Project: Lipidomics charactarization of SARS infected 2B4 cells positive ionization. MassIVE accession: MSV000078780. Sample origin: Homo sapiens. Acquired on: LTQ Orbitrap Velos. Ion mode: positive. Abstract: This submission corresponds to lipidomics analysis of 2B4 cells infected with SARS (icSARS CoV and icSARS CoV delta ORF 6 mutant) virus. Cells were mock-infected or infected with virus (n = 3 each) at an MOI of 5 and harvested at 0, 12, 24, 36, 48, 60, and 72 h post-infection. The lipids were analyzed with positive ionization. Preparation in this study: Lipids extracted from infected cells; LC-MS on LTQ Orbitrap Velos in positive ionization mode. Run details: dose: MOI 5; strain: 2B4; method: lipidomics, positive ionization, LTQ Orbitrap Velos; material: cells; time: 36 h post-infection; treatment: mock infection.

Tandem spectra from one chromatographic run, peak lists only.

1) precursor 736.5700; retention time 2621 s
184.036/100
185.039/31
186.026/13
378.262/2

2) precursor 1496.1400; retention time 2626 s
734.580/57
735.600/89
736.597/49
748.600/7
749.662/12
750.670/8
760.588/51
761.610/100
762.595/62
774.616/6
775.620/16
776.682/8
846.776/1
859.650/1
917.762/2
918.636/5
919.670/3
943.634/3
944.653/4
945.722/4
1437.062/11

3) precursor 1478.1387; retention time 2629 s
692.626/9
716.658/2
717.622/5
718.627/100
719.555/2
732.633/10
734.745/8
744.646/15
748.709/2
758.589/2
760.638/68
761.593/7
762.686/4
774.675/12
786.746/6
787.665/1
803.793/2
845.786/2
901.728/3
917.686/2
943.776/10
944.875/1
1419.156/6

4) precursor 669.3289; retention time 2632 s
181.211/2
277.264/8
295.280/85
339.999/24
544.509/2
545.556/1
613.458/4
651.013/2
652.280/100
653.199/1

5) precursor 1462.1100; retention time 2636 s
464.311/4
701.691/8
702.630/22
706.692/7
718.590/50
730.613/28
732.653/13
744.715/31
746.423/16
756.477/12
758.589/29
760.719/11
761.654/13
770.799/21
783.371/6
784.706/7
829.797/6
845.850/6
858.487/7
884.736/70
885.628/100
886.335/6
901.652/13
911.763/12
916.182/9
927.135/8
927.821/4
942.463/6

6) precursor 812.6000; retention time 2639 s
183.990/100
185.001/15
185.971/3
311.232/1
525.478/1
627.537/14
752.536/3
753.509/2

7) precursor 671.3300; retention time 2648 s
182.100/1
277.283/5
279.334/3
295.268/61
296.288/29
297.261/23
339.950/9
341.080/6
342.108/16
652.777/4
653.676/18
654.308/100
655.373/1

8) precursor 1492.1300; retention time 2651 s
705.711/2
706.589/16
720.669/2
730.685/2
731.694/5
732.596/100
733.540/2
734.573/7
746.612/14
748.703/1
758.585/8
760.604/92
761.591/8
762.590/3
774.634/15
786.616/16
787.666/3
800.680/2
845.667/2
915.693/7
943.691/9
944.662/2
969.755/3
970.791/2
1433.176/7

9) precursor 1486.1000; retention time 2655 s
692.507/19
693.201/9
706.589/11
716.448/10
718.737/39
720.681/20
723.465/8
732.579/13
742.863/16
744.688/49
749.767/11
762.700/14
766.054/8
768.669/100
769.433/9
770.816/8
780.689/25
781.676/7
792.601/8
793.623/12
794.577/18
795.730/12
796.788/7
879.686/9
913.977/11
966.863/10
977.774/14
1427.274/29

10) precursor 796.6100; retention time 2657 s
184.018/100
185.016/10
186.039/2
613.586/1
653.596/3
654.577/4
655.602/27
737.547/3
753.503/1

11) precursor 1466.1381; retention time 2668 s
704.670/2
705.611/16
706.593/100
707.661/2
718.634/1
719.866/2
720.593/13
732.577/20
734.633/14
735.825/1
746.616/4
748.616/2
760.615/93
761.636/14
762.659/4
774.725/14
775.681/3
791.847/2
889.722/6
917.702/2
943.755/21
944.739/9
945.751/1
1407.143/5

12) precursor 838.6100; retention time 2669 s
184.006/100
185.003/25
186.019/7
262.058/2
525.471/1
627.641/2
652.576/2
653.591/83
654.649/2
838.612/2

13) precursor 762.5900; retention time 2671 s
184.010/100
184.999/31
186.016/12
378.243/14
385.212/6
497.432/1
744.589/3

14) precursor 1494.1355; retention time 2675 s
707.571/1
732.588/5
733.594/8
734.604/82
735.657/1
747.744/1
748.630/14
760.598/100
761.559/10
762.697/6
774.622/15
775.693/2
776.770/1
787.694/2
917.764/5
943.815/5
1435.225/7

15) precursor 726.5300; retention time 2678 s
337.250/21
339.264/3
361.261/7
362.269/14
363.266/14
364.261/42
365.257/49
366.247/25
388.256/13
390.280/100
585.527/91
586.154/4
667.510/3
708.567/31
709.620/1

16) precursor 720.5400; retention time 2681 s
184.024/30
185.014/4
186.010/1
280.263/1
551.545/1
577.547/10
578.616/15
579.539/100
580.193/4

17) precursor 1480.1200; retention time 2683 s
692.626/5
694.788/3
706.683/9
718.619/51
719.647/72
720.694/100
732.644/19
733.644/10
734.672/25
735.725/7
744.740/4
745.619/6
746.629/26
748.601/10
760.619/81
761.577/46
762.703/38
774.614/26
775.656/15
776.650/6
788.699/4
902.551/3
903.762/3
943.647/6
944.909/9
945.751/4
1421.042/8
1421.806/4

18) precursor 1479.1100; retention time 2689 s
692.787/9
693.651/7
717.647/6
718.675/100
719.664/99
720.639/5
732.683/10
733.679/17
734.695/8
735.831/5
744.724/6
745.630/13
746.701/7
760.666/77
761.684/77
762.529/5
763.375/3
774.653/22
775.653/5
786.679/3
787.595/5
843.712/3
846.893/3
901.845/4
926.622/3
943.876/10
944.760/7
1420.170/23

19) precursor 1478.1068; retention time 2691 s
692.645/7
706.675/2
716.674/2
717.632/7
718.594/100
719.455/3
720.749/1
730.691/1
732.594/15
733.796/1
734.651/7
744.643/11
745.770/2
746.726/2
758.550/2
760.592/73
761.663/8
762.696/5
771.701/2
774.677/12
785.816/2
786.582/8
803.771/2
845.739/1
901.607/4
943.698/8
1419.088/7

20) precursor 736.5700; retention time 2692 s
184.010/100
184.995/32
186.016/14
359.286/2
376.312/2
378.225/6
498.354/1
718.538/3

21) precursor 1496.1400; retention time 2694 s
733.713/3
734.583/55
735.595/95
736.566/55
748.598/12
749.668/11
750.645/10
760.599/61
761.599/100
762.599/62
763.601/4
764.574/1
774.688/7
775.617/14
776.621/6
787.545/2
792.645/1
820.730/1
846.904/2
858.739/1
859.988/1
917.697/4
918.910/3
919.744/4
943.819/2
944.709/5
945.672/6
1437.086/11

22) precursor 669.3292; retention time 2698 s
277.321/7
295.224/79
339.972/28
613.439/3
651.158/5
652.269/100

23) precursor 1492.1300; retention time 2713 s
705.664/2
706.577/16
718.613/1
720.716/1
730.573/1
731.695/2
732.582/100
733.603/2
734.642/6
746.694/13
748.615/2
758.681/8
760.580/93
761.540/4
772.686/2
774.631/16
786.590/16
787.648/3
788.648/1
800.718/3
845.767/2
915.729/4
943.703/9
944.730/1
969.667/3
970.720/2
1433.065/8

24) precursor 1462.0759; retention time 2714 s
484.428/14
577.647/32
603.619/41
692.678/79
702.655/20
703.494/16
706.703/23
718.659/100
730.737/46
732.534/68
743.831/31
744.695/95
746.685/32
756.747/29
758.709/71
760.567/31
761.523/14
770.641/72
791.692/10
884.701/71
885.614/67
901.708/15
915.778/19
916.608/11
929.768/12
941.756/14
969.700/14
1121.795/14

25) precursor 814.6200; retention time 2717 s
184.016/100
185.019/27
186.079/10
505.346/1
627.582/2
628.878/4
629.577/82
630.515/2
673.516/28
674.566/6
691.648/2
692.535/1
716.641/2
755.515/17
756.634/2
771.516/28
772.482/9
796.540/2
797.624/2

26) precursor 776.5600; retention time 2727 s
184.040/39
185.027/9
186.015/3
292.265/2
359.275/4
361.281/1
364.259/16
385.294/1
387.301/36
388.289/1
390.280/100
391.324/3
392.306/4
413.313/8
416.304/6
418.324/22
510.361/1
577.565/2
591.583/5
635.581/9
758.594/22
759.625/1

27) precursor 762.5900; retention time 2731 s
184.028/100
185.020/29
186.009/11
378.262/8
385.248/3
577.561/2
744.601/1

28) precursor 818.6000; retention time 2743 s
184.016/100
508.446/2
550.333/12
552.327/2
633.602/15
676.601/2
677.585/23
758.526/6
759.537/7
774.460/2
775.582/1

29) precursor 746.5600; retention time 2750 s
184.004/54
184.982/4
603.563/8
604.611/16
605.538/100
606.176/4
703.476/5

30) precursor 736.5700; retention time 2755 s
184.030/100
185.014/31
186.014/16
350.248/1
359.233/2
376.235/1
378.267/8
497.402/1
498.384/1
551.611/1
556.679/1
595.527/1
693.559/2
718.553/3
719.561/1

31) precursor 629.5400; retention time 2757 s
173.092/1
175.081/1
187.132/1
189.157/1
203.120/4
204.126/3
205.121/1
267.229/2
269.196/5
270.201/6
271.187/4
289.223/2
341.285/70
342.283/100
343.283/57
344.254/3
345.257/6
396.300/2
397.356/1
555.534/1
573.491/1
611.407/1
612.477/1

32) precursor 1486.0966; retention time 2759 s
479.407/8
572.734/12
577.539/8
600.584/11
627.645/44
690.619/7
692.687/57
716.662/28
718.519/83
720.773/21
732.656/24
733.746/7
742.566/30
744.815/22
750.547/20
764.784/8
766.391/9
767.799/9
768.737/100
770.425/30
782.665/36
783.703/27
794.586/66
801.777/7
899.686/8
935.558/6
952.803/11
1429.781/10

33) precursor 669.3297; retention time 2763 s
277.252/9
283.313/3
295.285/96
311.331/3
312.364/1
339.989/30
523.589/1
544.640/3
545.497/4
557.412/7
595.315/2
613.444/81
650.698/5
651.663/16
652.331/100

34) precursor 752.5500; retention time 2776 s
292.322/1
359.214/3
360.228/4
361.237/5
362.251/2
363.250/28
364.238/22
365.231/10
366.243/5
387.269/2
388.282/4
389.314/10
390.250/100
391.243/7
392.265/16
393.258/15
394.276/9
486.302/1
597.579/1
611.534/70
734.559/25

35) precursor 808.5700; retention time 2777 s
184.027/100
184.839/5
496.352/1
623.593/1
625.543/14
629.642/1
653.612/7
667.666/3
748.531/2
749.559/77
750.625/2

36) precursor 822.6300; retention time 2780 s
184.012/100
184.997/6
185.997/2
508.357/1
549.597/1
637.564/4
639.512/6
640.495/1
653.563/1
680.739/2
681.681/13
763.531/18
764.615/4
804.364/2

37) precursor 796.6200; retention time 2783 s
184.028/95
185.027/5
482.373/1
613.554/3
653.591/8
654.634/14
655.580/100
656.412/4
737.529/14

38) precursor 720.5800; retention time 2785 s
184.048/100
185.028/16
186.029/5
280.270/4
479.324/2
480.359/2
577.553/4
578.557/5
579.570/39
720.588/4

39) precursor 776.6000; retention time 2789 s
184.006/100
184.995/26
185.995/10
364.277/2
385.223/5
387.243/17
390.241/42
391.267/2
392.249/14
413.297/1
416.327/2
418.274/5
577.540/1
591.561/4
635.537/4
758.555/10

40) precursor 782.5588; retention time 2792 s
184.030/69
185.045/1
496.336/1
526.363/1
577.535/1
599.542/18
627.560/58
641.585/6
722.589/3
723.510/100
724.238/4

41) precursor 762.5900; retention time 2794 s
184.012/100
185.008/26
186.011/11
378.261/2
497.360/1
498.413/1

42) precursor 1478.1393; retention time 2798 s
478.336/1
692.719/1
718.600/86
719.586/3
720.592/1
732.697/14
733.636/3
734.616/18
744.608/22
745.585/3
746.636/4
748.614/3
758.691/4
759.696/2
760.628/100
761.589/2
774.631/15
803.657/1
845.670/1
884.550/1
901.672/5
917.743/1
927.737/1
943.675/9
1419.099/6

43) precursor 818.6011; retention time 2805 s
184.052/100
508.377/3
550.358/14
633.586/12
676.613/1
677.590/7
758.660/2
759.562/17
760.650/2
774.555/1
775.547/1

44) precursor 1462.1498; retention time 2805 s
718.597/96
719.720/2
732.623/12
744.618/100
745.702/1
758.633/14
829.729/2
901.720/8
927.728/7
1403.184/5

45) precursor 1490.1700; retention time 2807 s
504.351/1
718.570/6
719.669/7
720.568/5
730.555/2
732.506/2
733.549/1
744.581/87
745.593/95
746.592/100
747.457/2
758.615/14
759.616/11
760.656/14
770.649/5
771.618/9
772.607/9
774.672/1
784.732/1
786.669/1
829.628/1
869.677/2
927.741/6
928.762/5
929.698/6
1431.187/8

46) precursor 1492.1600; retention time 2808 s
478.458/2
706.503/3
718.572/83
719.508/3
732.617/30
733.602/2
734.729/2
744.605/33
745.585/14
746.623/26
747.620/14
748.687/36
758.601/7
759.641/2
760.600/26
761.803/3
762.693/4
774.612/100
775.647/2
786.704/3
788.709/13
901.658/4
929.757/3
930.870/2
931.769/3
943.775/2
957.771/8
1433.100/11

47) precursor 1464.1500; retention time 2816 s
704.712/2
706.635/1
718.588/76
719.621/56
720.612/39
732.639/10
733.677/7
734.580/6
744.607/41
745.624/66
746.626/100
758.642/7
759.654/10
760.708/16
761.642/2
774.606/1
831.714/1
843.711/1
870.594/1
901.678/7
902.680/6
903.802/3
927.677/2
928.743/5
929.779/7
944.758/1
1404.068/1
1405.211/8

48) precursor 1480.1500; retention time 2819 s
706.559/7
718.583/49
719.578/75
720.654/50
732.637/10
733.600/17
734.636/27
735.596/17
736.592/9
744.662/8
745.618/21
746.594/40
747.667/6
748.624/7
760.593/64
761.587/100
762.569/58
774.686/14
775.593/18
776.739/10
902.544/5
903.764/5
917.687/3
929.730/3
943.734/5
944.793/4
945.749/6
1421.228/15

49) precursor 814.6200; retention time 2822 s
184.003/100
184.998/21
185.995/6
525.375/1
526.455/1
629.578/14
673.543/2
755.546/5
771.493/2

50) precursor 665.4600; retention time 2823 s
552.363/6
553.333/13
607.543/1
608.471/24
609.371/100
610.079/5

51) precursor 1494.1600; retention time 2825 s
718.664/35
719.606/52
720.667/42
732.611/11
733.631/22
734.591/77
744.660/9
745.634/18
746.628/74
747.622/68
748.634/80
749.627/21
750.679/9
759.619/7
760.623/100
761.653/20
762.636/16
774.654/52
775.658/49
776.670/38
788.655/6
789.743/10
790.748/5
917.629/6
931.708/5
943.791/5
958.717/5
1435.069/18
